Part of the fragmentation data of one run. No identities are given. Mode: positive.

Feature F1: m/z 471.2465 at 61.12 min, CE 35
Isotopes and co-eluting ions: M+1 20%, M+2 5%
{"m_z": [202.9877, 218.0845, 221.1765, 243.1751, 252.0104, 262.1712, 267.1938, 275.8878, 327.3235, 368.4184, 384.1533, 399.3340, 409.4553, 412.2827, 430.1601, 439.3446, 447.1032, 448.1692, 452.4841, 453.3575, 454.4442, 456.3234], "h": [3, 47, 7, 3, 4, 4, 3, 5, 4, 5, 7, 5, 3, 8, 100, 7, 8, 9, 5, 14, 6, 14]}

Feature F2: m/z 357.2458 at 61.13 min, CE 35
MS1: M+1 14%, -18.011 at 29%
{"m_z": [199.0808, 211.0457, 315.8660, 339.3788], "h": [2, 2, 19, 100]}

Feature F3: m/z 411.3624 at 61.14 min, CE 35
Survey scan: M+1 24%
{"m_z": [153.0095, 163.1125, 203.1325, 253.1932, 267.2318, 269.1274, 283.2314, 285.1646, 310.3424, 311.2826, 313.1650, 323.3069, 337.3008, 341.3546, 350.8440, 367.3345, 369.2790, 375.3554, 381.6618, 393.4024, 394.4698, 397.8791], "h": [7, 6, 10, 5, 5, 5, 12, 5, 5, 7, 8, 11, 6, 14, 12, 7, 13, 7, 6, 100, 13, 6]}

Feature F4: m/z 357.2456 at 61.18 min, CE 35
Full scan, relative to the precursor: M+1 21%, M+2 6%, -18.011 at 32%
{"m_z": [175.0538, 213.0444, 227.2813, 311.1099, 315.2176, 315.9182, 321.2549, 339.3039], "h": [2, 3, 3, 4, 2, 18, 12, 100]}

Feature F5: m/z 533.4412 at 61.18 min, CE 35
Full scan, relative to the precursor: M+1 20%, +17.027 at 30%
{"m_z": [225.1367, 280.3077, 288.0263, 293.0534, 299.3393, 466.9691, 477.2432, 484.3051, 488.6519, 513.4574, 515.3333, 516.3747], "h": [41, 16, 26, 22, 25, 22, 24, 26, 100, 43, 51, 20]}

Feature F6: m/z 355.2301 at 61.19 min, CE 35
{"m_z": [267.2622, 301.2725, 311.2279, 313.8810, 319.2501, 326.3930, 327.3050, 331.9381, 336.7455, 337.3546, 345.4044], "h": [5, 2, 2, 100, 2, 58, 35, 16, 24, 61, 2]}

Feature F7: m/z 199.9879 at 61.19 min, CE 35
{"m_z": [80.9314, 83.9833, 107.9460, 112.1005, 154.0927, 157.0174, 158.8726, 178.8885, 182.0562, 182.9760], "h": [3, 3, 2, 3, 2, 2, 100, 2, 8, 2]}

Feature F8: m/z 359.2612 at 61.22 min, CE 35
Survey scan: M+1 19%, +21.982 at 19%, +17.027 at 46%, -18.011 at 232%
{"m_z": [105.8963, 165.0095, 197.0611, 205.1337, 209.2312, 212.1601, 227.1243, 230.9337, 233.1950, 255.0834, 267.2292, 273.7574, 283.1434, 288.2776, 289.2640, 313.3367, 318.0742, 323.3125, 347.9863], "h": [22, 32, 22, 36, 44, 28, 20, 20, 28, 30, 26, 18, 24, 18, 16, 54, 100, 72, 20]}

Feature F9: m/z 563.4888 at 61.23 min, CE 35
{"m_z": [233.2890, 254.9972, 273.7553, 283.6859, 309.2239, 312.9030, 325.1212, 330.9515, 371.3284, 387.4096, 432.9643, 457.2300, 462.7978, 478.3702, 501.0768, 505.3021, 535.4221, 536.2828, 541.8348, 545.2724, 546.4173, 561.4089], "h": [19, 78, 36, 24, 53, 42, 16, 29, 37, 16, 70, 19, 22, 27, 43, 21, 27, 49, 24, 100, 90, 19]}

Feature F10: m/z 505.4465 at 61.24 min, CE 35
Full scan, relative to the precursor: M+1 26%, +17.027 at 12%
{"m_z": [197.0715, 254.0460, 255.0929, 294.9969, 313.2364, 315.2357, 371.2943, 373.0657, 379.3339, 383.7903, 417.4511, 459.8709, 463.7555, 464.8057, 469.0524, 487.2709, 488.2101, 489.3006], "h": [9, 30, 24, 8, 15, 12, 8, 14, 5, 9, 9, 18, 9, 34, 27, 100, 31, 12]}

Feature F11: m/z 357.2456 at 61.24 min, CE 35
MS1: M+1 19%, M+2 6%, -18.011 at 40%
{"m_z": [135.0473, 215.0599, 282.3105, 297.2800, 299.0659, 316.0579, 321.3671, 329.2382, 334.0206, 339.3390, 348.6695], "h": [2, 3, 2, 3, 3, 16, 7, 3, 4, 100, 4]}

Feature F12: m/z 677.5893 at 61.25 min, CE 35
{"m_z": [311.0446, 420.8223, 513.8103, 583.9869, 614.4799, 627.6562, 636.1563, 641.7766, 649.1999, 659.0175, 664.0817, 668.2173], "h": [68, 49, 54, 100, 59, 84, 73, 83, 74, 68, 79, 58]}

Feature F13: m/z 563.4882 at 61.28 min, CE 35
{"m_z": [198.7977, 302.7767, 324.3723, 327.1974, 389.4180, 393.2394, 424.7797, 427.8983, 431.2305, 504.1926, 516.7554, 517.4310, 519.5578, 529.9886, 532.3391, 545.0550], "h": [100, 84, 35, 48, 60, 35, 80, 35, 52, 44, 56, 84, 28, 52, 44, 60]}

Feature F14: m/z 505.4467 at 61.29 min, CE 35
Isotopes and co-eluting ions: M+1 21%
{"m_z": [233.1407, 254.9836, 309.3034, 310.7861, 313.1971, 354.9008, 371.1098, 406.9726, 461.2764, 470.1214, 487.5617, 496.2632], "h": [39, 49, 35, 21, 100, 21, 17, 22, 26, 35, 19, 31]}

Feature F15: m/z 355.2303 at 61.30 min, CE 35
{"m_z": [229.0767, 239.2722, 297.2299, 309.2505, 313.8249, 319.2364, 331.3560, 332.1031, 337.2912, 345.9326], "h": [2, 4, 4, 6, 100, 9, 5, 7, 79, 3]}

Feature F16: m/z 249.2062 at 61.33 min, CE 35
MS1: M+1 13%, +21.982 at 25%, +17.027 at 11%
{"m_z": [114.8702, 117.0250, 149.1405, 165.0470, 172.9941, 174.9370, 193.1454, 203.0075, 207.0975, 208.0944, 225.9070, 231.0615, 242.8916], "h": [29, 13, 3, 5, 100, 8, 3, 2, 3, 6, 2, 11, 3]}

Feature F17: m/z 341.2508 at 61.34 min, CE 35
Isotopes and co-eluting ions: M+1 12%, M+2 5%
{"m_z": [109.0241, 135.1295, 205.1637, 217.1845, 241.2776, 247.2953, 283.2950, 296.8532, 313.1518, 323.3065], "h": [3, 4, 2, 2, 2, 6, 3, 2, 3, 100]}

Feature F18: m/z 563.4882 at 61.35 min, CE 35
{"m_z": [181.0518, 232.7793, 255.1795, 309.2399, 313.2015, 354.1198, 370.0514, 381.3289, 447.7396, 460.3170, 468.5140, 503.7764, 522.2148, 536.2597, 545.1329, 545.8991, 553.4616], "h": [19, 21, 33, 17, 18, 10, 27, 34, 15, 30, 44, 39, 14, 10, 100, 16, 11]}

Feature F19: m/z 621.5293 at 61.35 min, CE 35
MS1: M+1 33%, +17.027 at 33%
{"m_z": [255.0936, 313.0463, 349.3177, 383.3060, 486.3701, 576.6455, 585.5037, 594.8760, 599.7880, 603.2994], "h": [20, 16, 15, 40, 12, 29, 18, 57, 20, 100]}

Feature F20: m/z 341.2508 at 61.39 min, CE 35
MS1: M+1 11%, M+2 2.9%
{"m_z": [109.0545, 120.9175, 135.0513, 149.1894, 161.0572, 247.3116, 283.2357, 295.2868, 297.3187, 300.3480, 305.2890, 312.3022, 323.3730], "h": [2, 3, 7, 2, 2, 4, 4, 3, 2, 2, 3, 5, 100]}

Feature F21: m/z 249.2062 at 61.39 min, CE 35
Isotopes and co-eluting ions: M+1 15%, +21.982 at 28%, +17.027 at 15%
{"m_z": [101.0650, 114.9439, 123.0944, 172.9699, 174.9819, 193.1110, 203.0450, 205.0696, 207.1548, 208.0100, 230.9222], "h": [2, 36, 2, 100, 8, 4, 4, 2, 5, 3, 12]}

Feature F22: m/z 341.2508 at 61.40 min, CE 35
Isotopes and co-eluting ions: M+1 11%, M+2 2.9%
{"m_z": [301.8212, 307.2976, 325.3260], "h": [3, 4, 100]}

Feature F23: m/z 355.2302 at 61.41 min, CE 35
{"m_z": [313.8733, 326.3785, 327.3590, 331.1899, 331.9203, 336.1917, 337.3284], "h": [100, 53, 27, 11, 4, 4, 66]}

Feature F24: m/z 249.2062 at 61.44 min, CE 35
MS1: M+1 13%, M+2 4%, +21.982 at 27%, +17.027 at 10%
{"m_z": [100.9484, 114.9554, 116.9074, 172.9684, 174.9136, 191.0894, 193.1279, 202.8928, 231.0602], "h": [3, 38, 10, 100, 9, 3, 10, 5, 18]}

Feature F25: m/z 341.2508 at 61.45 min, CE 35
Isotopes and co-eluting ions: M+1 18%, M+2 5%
{"m_z": [121.1106, 147.0006, 148.9706, 231.1754, 245.2534, 283.2914, 295.0517, 300.0271, 305.2667, 322.2704, 323.3539, 324.3215], "h": [2, 4, 3, 2, 3, 4, 2, 4, 4, 2, 100, 3]}

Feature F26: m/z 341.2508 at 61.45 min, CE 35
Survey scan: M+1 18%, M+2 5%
{"m_z": [301.7651, 307.1776, 314.3845, 325.3074], "h": [3, 4, 19, 100]}

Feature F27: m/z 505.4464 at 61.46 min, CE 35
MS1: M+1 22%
{"m_z": [173.1226, 193.1520, 217.0332, 238.2016, 254.9996, 313.1901, 350.9330, 370.8455, 464.4774, 469.2722, 481.8191, 485.1795, 487.4033, 488.1799, 495.4591, 498.6919, 501.0671], "h": [21, 13, 15, 15, 88, 59, 11, 24, 23, 21, 26, 41, 100, 13, 29, 17, 33]}

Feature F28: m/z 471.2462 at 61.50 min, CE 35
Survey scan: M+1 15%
{"m_z": [205.0950, 217.9524, 220.0574, 243.2799, 247.9001, 257.7677, 300.0074, 321.3077, 335.8539, 336.8976, 385.4548, 399.0904, 415.1936, 416.3477, 430.1338, 447.3741, 448.0166, 452.0772, 453.2604, 455.7837, 456.4366, 458.9106], "h": [4, 60, 3, 5, 5, 3, 6, 4, 4, 4, 4, 5, 9, 3, 100, 28, 3, 3, 10, 5, 6, 5]}

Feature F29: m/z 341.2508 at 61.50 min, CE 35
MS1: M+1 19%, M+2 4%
{"m_z": [301.7594, 307.3624, 314.3836, 325.2834], "h": [3, 3, 26, 100]}

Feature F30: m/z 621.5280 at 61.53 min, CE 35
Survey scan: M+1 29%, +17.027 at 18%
{"m_z": [233.2024, 255.1358, 291.1883, 348.8209, 355.7892, 480.2520, 487.2296, 505.1219, 526.2018, 535.8560, 548.4175, 576.6014, 577.7296, 583.9442, 585.4427, 598.9109, 603.3980], "h": [20, 66, 17, 28, 22, 42, 54, 17, 40, 24, 24, 31, 22, 26, 37, 26, 100]}

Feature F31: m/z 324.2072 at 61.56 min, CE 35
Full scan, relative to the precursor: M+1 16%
{"m_z": [212.1177, 268.1795], "h": [3, 100]}

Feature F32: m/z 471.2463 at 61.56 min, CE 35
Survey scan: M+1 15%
{"m_z": [217.8245, 233.9943, 242.7864, 243.9675, 252.1815, 258.2315, 289.7842, 299.2019, 321.0892, 372.4015, 378.7306, 384.1937, 413.2924, 427.4016, 430.1988, 431.1075, 442.4343, 446.9440, 447.7601, 452.3299, 453.3037, 462.1510], "h": [47, 8, 8, 6, 3, 4, 3, 7, 7, 6, 6, 10, 17, 3, 100, 5, 5, 13, 9, 8, 24, 5]}

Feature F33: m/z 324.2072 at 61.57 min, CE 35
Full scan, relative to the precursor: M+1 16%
{"m_z": [212.1169, 268.1260, 269.1703, 307.2653], "h": [5, 100, 41, 7]}

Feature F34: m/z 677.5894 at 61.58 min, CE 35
{"m_z": [311.3702, 369.1255, 415.2432, 423.9915, 617.4717, 631.2850, 659.3498, 668.6826], "h": [29, 21, 23, 47, 39, 26, 100, 34]}

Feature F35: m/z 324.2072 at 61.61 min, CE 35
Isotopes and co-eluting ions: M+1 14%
{"m_z": [212.1155, 268.1350], "h": [3, 100]}

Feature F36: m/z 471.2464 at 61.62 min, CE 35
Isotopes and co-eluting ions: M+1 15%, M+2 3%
{"m_z": [218.0546, 275.8671, 345.9329, 355.1790, 384.3100, 400.0452, 425.2207, 430.1521, 439.4549, 447.3997, 452.1964, 452.9901, 461.2794], "h": [50, 8, 3, 3, 4, 3, 9, 100, 5, 6, 4, 15, 5]}

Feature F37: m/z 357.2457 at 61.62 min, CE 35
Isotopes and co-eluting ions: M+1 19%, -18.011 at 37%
{"m_z": [245.0975, 263.3289, 274.1239, 311.3507, 314.7808, 315.8361, 321.1580, 329.1389, 333.8393, 339.3740], "h": [4, 3, 4, 2, 2, 12, 10, 5, 3, 100]}

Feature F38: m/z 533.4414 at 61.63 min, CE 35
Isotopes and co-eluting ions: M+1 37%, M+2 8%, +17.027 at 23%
{"m_z": [251.3184, 280.3094, 289.6822, 352.2450, 364.8180, 385.4181, 399.3085, 488.2841, 497.4716, 505.1592, 515.3748, 516.0041], "h": [33, 69, 28, 100, 36, 36, 36, 64, 36, 33, 63, 56]}

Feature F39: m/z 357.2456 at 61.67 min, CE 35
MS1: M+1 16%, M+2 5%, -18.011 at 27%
{"m_z": [107.0224, 121.0140, 147.1634, 159.8214, 168.8771, 171.0143, 189.8993, 191.1599, 242.2204, 245.1921, 257.1050, 271.0060, 282.9569, 287.0660, 302.9944, 314.1311, 316.1154, 321.2798, 322.8217, 333.9058, 338.7499, 341.3267], "h": [2, 3, 3, 2, 4, 3, 4, 3, 3, 10, 3, 3, 3, 7, 3, 3, 30, 15, 3, 3, 100, 3]}

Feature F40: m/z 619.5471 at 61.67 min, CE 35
{"m_z": [219.2329, 369.2922, 371.0061, 381.3394, 413.0983, 416.7862, 507.3709, 572.8878, 575.5654, 578.1026, 591.4188, 601.4772, 602.0843], "h": [16, 100, 11, 13, 20, 23, 20, 14, 13, 27, 17, 59, 26]}

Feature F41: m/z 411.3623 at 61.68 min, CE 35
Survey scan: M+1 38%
{"m_z": [125.0015, 156.0131, 157.1078, 174.8704, 183.1054, 187.1886, 196.0597, 221.2297, 269.0851, 275.3277, 295.3152, 297.2809, 310.2891, 323.1005, 329.2851, 339.3947, 348.9593, 355.1725, 375.6699, 378.8078, 387.8788, 393.3398], "h": [5, 8, 4, 5, 7, 6, 4, 5, 4, 9, 6, 9, 5, 5, 5, 4, 4, 6, 6, 5, 16, 100]}

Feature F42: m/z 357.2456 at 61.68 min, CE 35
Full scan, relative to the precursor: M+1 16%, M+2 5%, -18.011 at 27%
{"m_z": [159.1041, 166.9192, 199.1022, 251.2186, 254.8606, 276.0295, 296.3403, 313.2445, 318.0952, 323.3561, 335.9751, 341.3020, 342.2233], "h": [2, 2, 3, 3, 5, 3, 11, 8, 14, 8, 3, 100, 2]}

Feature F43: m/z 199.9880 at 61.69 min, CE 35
{"m_z": [97.0098, 158.8544, 182.0609], "h": [5, 100, 8]}

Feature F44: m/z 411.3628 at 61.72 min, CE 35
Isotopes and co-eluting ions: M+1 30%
{"m_z": [174.9052, 183.0253, 187.1897, 201.0508, 213.1775, 241.0153, 253.2151, 267.0565, 295.3427, 310.2821, 320.8696, 365.0089, 369.4211, 370.2725, 370.9290, 375.3708, 385.2912, 389.8024, 393.3272, 394.3065, 399.0870, 402.4465], "h": [4, 6, 4, 8, 9, 4, 9, 4, 4, 5, 7, 5, 7, 8, 4, 14, 4, 5, 100, 7, 4, 11]}

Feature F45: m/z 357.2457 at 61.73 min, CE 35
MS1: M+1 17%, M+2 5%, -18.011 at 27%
{"m_z": [229.1040, 283.2512, 311.3528, 315.2219, 316.0534, 321.2625, 333.8686, 339.2959, 347.8210], "h": [2, 3, 2, 7, 19, 4, 3, 100, 3]}

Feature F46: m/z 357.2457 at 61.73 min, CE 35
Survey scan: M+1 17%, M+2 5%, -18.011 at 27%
{"m_z": [106.0291, 135.1546, 245.2846, 259.3131, 285.3327, 296.2162, 298.7897, 313.0435, 318.0461, 323.3362, 330.8382, 341.3264, 341.9891, 350.2216], "h": [7, 3, 2, 2, 3, 12, 2, 4, 11, 21, 3, 100, 2, 3]}

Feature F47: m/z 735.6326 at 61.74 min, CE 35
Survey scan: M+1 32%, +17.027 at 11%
{"m_z": [357.2960, 369.1725, 716.6046, 717.9091], "h": [34, 69, 31, 100]}

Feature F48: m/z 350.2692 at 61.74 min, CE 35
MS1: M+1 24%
{"m_z": [131.9663, 134.0706, 176.1363, 192.1715, 219.2044, 232.2483, 238.0623, 250.9290, 291.0864, 294.2151, 304.1061, 309.2548, 322.2634, 329.3234, 332.1526, 333.1482], "h": [19, 3, 4, 5, 100, 4, 4, 7, 4, 4, 5, 5, 10, 8, 47, 26]}

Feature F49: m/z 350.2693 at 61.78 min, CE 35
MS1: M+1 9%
{"m_z": [132.0937, 132.8708, 135.8578, 195.1480, 218.2048, 219.1230, 240.9358, 261.0181, 266.3268, 287.2539, 289.2074, 301.0566, 304.1307, 305.3412, 307.3079, 314.2589, 317.8230, 322.2961, 327.0869, 332.2522, 333.1680], "h": [43, 5, 11, 6, 4, 100, 4, 16, 6, 11, 5, 17, 9, 4, 3, 14, 11, 7, 11, 58, 6]}

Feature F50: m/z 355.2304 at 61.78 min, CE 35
{"m_z": [243.2614, 313.7956, 326.3738, 327.3900, 331.1602, 331.8910, 336.7689], "h": [3, 100, 69, 20, 11, 11, 21]}

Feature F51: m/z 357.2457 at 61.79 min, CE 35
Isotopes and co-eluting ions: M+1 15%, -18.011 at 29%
{"m_z": [169.1315, 227.1526, 229.0939, 254.9407, 265.1789, 275.1057, 286.1880, 307.0131, 309.1398, 313.3196, 315.3121, 317.2623, 318.0994, 327.8551, 330.2946, 331.3321, 341.3000, 341.9009, 349.6684], "h": [3, 3, 2, 3, 5, 4, 4, 3, 3, 9, 5, 3, 7, 4, 3, 2, 100, 5, 2]}

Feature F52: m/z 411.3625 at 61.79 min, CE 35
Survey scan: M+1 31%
{"m_z": [129.0969, 157.0163, 168.1506, 177.1140, 201.2149, 205.2486, 212.9738, 253.1284, 257.0340, 261.3070, 286.9711, 335.4123, 353.3948, 370.3935, 375.4431, 383.4419, 387.2482, 392.1271, 393.4462], "h": [4, 18, 4, 5, 3, 5, 5, 6, 7, 5, 6, 5, 5, 6, 10, 5, 7, 5, 100]}

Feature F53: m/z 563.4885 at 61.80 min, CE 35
{"m_z": [176.8885, 183.1018, 229.0688, 255.2260, 325.2084, 370.9470, 388.7064, 395.4424, 406.1752, 445.3420, 486.9612, 509.8563, 519.8235, 521.8420, 522.5580, 541.8458, 542.5294, 545.2611, 554.4810], "h": [12, 14, 10, 100, 14, 54, 18, 11, 10, 22, 25, 17, 25, 20, 22, 27, 26, 67, 18]}

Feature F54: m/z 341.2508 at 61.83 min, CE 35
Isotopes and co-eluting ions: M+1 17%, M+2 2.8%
{"m_z": [109.0609, 149.0687, 191.0934, 247.1570, 299.9914, 305.2028, 322.3343, 323.3224], "h": [2, 2, 3, 4, 3, 3, 8, 100]}

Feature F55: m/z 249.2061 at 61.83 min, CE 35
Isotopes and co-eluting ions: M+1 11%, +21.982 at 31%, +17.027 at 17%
{"m_z": [101.0084, 114.8990, 116.9462, 132.8996, 170.1593, 171.1158, 172.9650, 175.0301, 189.0500, 203.0476, 207.1012, 207.9896, 221.1295, 231.1217], "h": [3, 31, 12, 3, 2, 5, 100, 6, 3, 2, 4, 5, 6, 21]}

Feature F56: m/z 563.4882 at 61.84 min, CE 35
{"m_z": [254.8672, 311.3109, 312.8807, 325.3880, 389.0176, 447.2568, 466.2247, 505.4315, 518.1352, 522.5264, 542.1676, 545.0025, 546.3087, 555.1006], "h": [12, 23, 100, 16, 16, 31, 23, 15, 12, 25, 31, 33, 16, 55]}

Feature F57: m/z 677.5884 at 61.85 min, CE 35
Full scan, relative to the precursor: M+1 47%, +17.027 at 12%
{"m_z": [269.2791, 309.1929, 311.3526, 369.0984, 619.5532, 631.1461, 636.0723, 640.9025, 659.1058, 668.4980], "h": [41, 93, 93, 78, 67, 79, 53, 68, 78, 100]}

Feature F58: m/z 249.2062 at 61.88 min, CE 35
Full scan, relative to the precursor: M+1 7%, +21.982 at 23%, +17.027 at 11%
{"m_z": [100.9551, 114.8976, 116.9078, 133.0082, 172.9570, 175.0602, 189.0781, 203.0654, 204.9044, 207.1169, 208.0081, 231.0753], "h": [5, 34, 11, 2, 100, 7, 4, 6, 2, 3, 6, 18]}

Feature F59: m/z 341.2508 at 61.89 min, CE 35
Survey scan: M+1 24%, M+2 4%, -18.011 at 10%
{"m_z": [121.1093, 135.1421, 146.9752, 173.0876, 247.2401, 299.8903, 305.2139, 312.2838, 323.3185], "h": [4, 6, 2, 2, 6, 6, 5, 4, 100]}

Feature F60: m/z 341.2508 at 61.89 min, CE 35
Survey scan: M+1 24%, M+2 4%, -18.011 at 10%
{"m_z": [301.6922, 307.2546, 325.2933], "h": [3, 6, 100]}

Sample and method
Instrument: LTQ-FT (Thermo Fisher Scientific)
Run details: blank or medium control
Data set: LC-MS analysis of parsley
